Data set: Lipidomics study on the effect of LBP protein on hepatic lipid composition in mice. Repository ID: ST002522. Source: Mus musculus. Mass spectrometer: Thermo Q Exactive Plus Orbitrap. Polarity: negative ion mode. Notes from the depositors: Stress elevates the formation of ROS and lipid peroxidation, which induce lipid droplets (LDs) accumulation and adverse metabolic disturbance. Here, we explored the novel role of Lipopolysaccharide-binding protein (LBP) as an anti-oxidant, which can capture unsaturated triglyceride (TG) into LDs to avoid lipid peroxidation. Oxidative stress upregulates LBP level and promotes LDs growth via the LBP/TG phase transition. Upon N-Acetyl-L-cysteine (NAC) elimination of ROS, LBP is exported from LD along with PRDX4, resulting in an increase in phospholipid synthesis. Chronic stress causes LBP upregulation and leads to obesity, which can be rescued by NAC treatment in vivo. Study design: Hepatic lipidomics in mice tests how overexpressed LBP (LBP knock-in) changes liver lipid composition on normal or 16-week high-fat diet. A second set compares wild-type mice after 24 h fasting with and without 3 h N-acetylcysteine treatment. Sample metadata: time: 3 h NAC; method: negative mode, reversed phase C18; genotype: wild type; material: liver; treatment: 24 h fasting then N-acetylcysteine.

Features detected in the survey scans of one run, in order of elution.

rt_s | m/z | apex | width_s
752 | 1081.7472 | 3.0e5 | 13
752 | 211.6761 | 2.6e5 | 7
752 | 975.6362 | 2.2e5 | 8
752 | 929.6390 | 1.8e5 | 11
752 | 990.5989 | 1.5e5 | 6
752 | 993.6086 | 9.3e4 | 10
752 | 363.8760 | 8.4e4 | 36
752 | 230.0204 | 7.8e4 | 88
753 | 708.6161 | 5.1e5 | 5
753 | 831.6089 | 4.4e5 | 6
753 | 714.6249 | 4.2e5 | 6
753 | 697.5433 | 3.4e5 | 7
753 | 806.6104 | 2.6e5 | 7
753 | 1000.7403 | 1.5e5 | 5
753 | 959.6531 | 1.3e5 | 12
753 | 794.6062 | 9.3e4 | 6
753 | 257.1756 | 7.8e4 | 54
753 | 610.5420 | 7.0e4 | 18
753 | 473.2824 | 6.6e4 | 15
755 | 981.6517 | 7.8e5 | 14
755 | 698.6302 | 2.5e5 | 4
755 | 991.6043 | 1.7e5 | 10
755 | 903.6353 | 1.7e5 | 15
755 | 723.5601 | 1.6e5 | 7
755 | 875.6889 | 1.2e5 | 14
755 | 1032.6124 | 1.2e5 | 18
755 | 1782.3293 | 1.1e5 | 8
755 | 757.5852 | 1.1e5 | 5
755 | 905.6327 | 8.7e4 | 12
755 | 229.0251 | 8.0e4 | 73
755 | 209.0814 | 6.2e4 | 55
756 | 820.6446 | 7.7e5 | 10
756 | 859.6729 | 6.8e5 | 5
756 | 1221.8197 | 5.0e5 | 5
756 | 744.6361 | 2.2e5 | 5
756 | 812.6615 | 1.2e5 | 5
756 | 971.6237 | 9.9e4 | 14
756 | 997.6263 | 7.9e4 | 15
756 | 888.6325 | 7.8e4 | 7
757 | 667.6084 | 2.8e5 | 7
757 | 1049.6383 | 2.6e5 | 11
757 | 927.6623 | 8.3e4 | 7
757 | 781.5916 | 6.3e4 | 5
759 | 657.5800 | 2.9e5 | 7
759 | 922.6925 | 2.0e5 | 8
759 | 1117.6272 | 1.6e5 | 14
759 | 656.5784 | 9.6e4 | 5
759 | 1043.6223 | 6.5e4 | 15
760 | 630.5609 | 3.9e5 | 7
760 | 708.5759 | 3.1e5 | 7
760 | 637.5899 | 2.1e5 | 7
760 | 754.5662 | 2.0e5 | 6
760 | 361.1634 | 9.7e4 | 14
762 | 856.6882 | 2.3e5 | 7
762 | 783.5931 | 1.1e5 | 6
762 | 752.6421 | 6.8e4 | 8
762 | 894.6672 | 6.7e4 | 6
762 | 1248.7806 | 6.7e4 | 6
763 | 824.6095 | 1.0e6 | 7
763 | 727.6212 | 9.9e5 | 7
763 | 1180.7943 | 5.3e5 | 7
763 | 890.6943 | 4.7e5 | 7
763 | 896.6764 | 4.5e5 | 7
763 | 749.6405 | 3.6e5 | 7
763 | 664.6255 | 3.2e5 | 7
763 | 1207.7186 | 8.0e4 | 17
763 | 958.6826 | 6.1e4 | 6
764 | 682.5914 | 4.7e5 | 6
764 | 709.6156 | 3.0e5 | 20
764 | 830.6719 | 2.4e5 | 6
764 | 760.6084 | 2.3e5 | 6
764 | 773.6144 | 1.1e5 | 7
766 | 674.5865 | 7.0e5 | 7
766 | 717.6150 | 6.7e5 | 7
766 | 752.6030 | 5.7e5 | 7
766 | 632.5991 | 5.7e5 | 6
766 | 757.6246 | 5.1e5 | 6
766 | 798.5930 | 3.8e5 | 7
766 | 760.5112 | 2.1e5 | 8
766 | 790.5879 | 1.9e5 | 7
766 | 722.6310 | 1.8e5 | 7
766 | 714.5250 | 1.7e5 | 6
766 | 720.6157 | 1.6e5 | 6
766 | 777.5222 | 1.6e5 | 6
766 | 926.7833 | 1.5e5 | 6
766 | 723.6289 | 1.5e5 | 6
766 | 712.5255 | 1.5e5 | 7
766 | 962.6865 | 1.3e5 | 7
766 | 900.6689 | 1.2e5 | 6
766 | 976.7392 | 1.0e5 | 7
766 | 716.6320 | 8.7e4 | 7
766 | 706.5994 | 8.5e4 | 8
766 | 786.6021 | 8.0e4 | 10
766 | 215.0216 | 7.4e4 | 22
766 | 898.7543 | 7.2e4 | 6
766 | 1463.9608 | 6.5e4 | 20
767 | 832.6227 | 7.0e5 | 7
767 | 1031.7332 | 1.4e5 | 8
767 | 900.6100 | 9.6e4 | 6
769 | 868.6888 | 4.7e5 | 6
